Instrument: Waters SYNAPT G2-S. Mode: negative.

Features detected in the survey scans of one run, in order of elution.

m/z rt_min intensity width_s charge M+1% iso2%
419.092 5.84 1.2e4 25 - - -
377.178 5.84 7.8e3 15 - - -
445.184 5.84 5.4e3 25 - - -
401.140 5.84 4.0e3 15 - - -
449.196 5.84 3.8e3 15 - - -
413.157 5.92 2.6e4 17 1 20 17
347.167 5.92 1.3e4 25 - - -
385.145 5.92 6.5e3 49 - - -
360.235 5.92 3.9e3 15 - - -
375.161 5.98 7.7e3 17 1 18 -
239.127 5.98 3.6e3 17 - - -
435.217 5.98 3.2e3 17 - - -
495.215 6.06 1.0e6 17 1 23 -
517.196 6.06 1.4e5 22 - - -
199.096 6.06 1.8e4 17 - - -
443.167 6.06 1.5e4 34 - - -
245.137 6.06 4.3e3 24 - - -
345.151 6.06 2.8e3 29 - - -
445.200 6.12 3.2e4 17 1 22 -
453.168 6.12 2.2e4 17 1 21 -
343.081 6.12 1.2e4 24 - - -
427.154 6.12 1.2e4 25 1 26 -
317.120 6.12 1.1e4 34 - - -
361.145 6.12 9.1e3 20 - - -
281.100 6.12 9.1e3 20 - - -
385.105 6.12 5.5e3 24 - - -
449.137 6.12 3.3e3 25 - - -
425.137 6.12 2.8e3 12 - - -
383.147 6.20 2.7e4 12 1 21 -
201.112 6.20 2.7e4 16 - - -
426.188 6.20 1.7e4 20 - - -
439.153 6.20 1.6e4 12 1 21 -
411.195 6.20 1.5e4 16 - - -
477.224 6.20 9.7e3 16 1 27 -
377.176 6.20 8.3e3 16 - - -
223.093 6.20 8.2e3 16 - - -
387.196 6.20 7.0e3 16 - - -
431.221 6.20 6.3e3 16 - - -
429.188 6.20 6.2e3 32 - - -
503.182 6.20 6.1e3 49 1 38 -
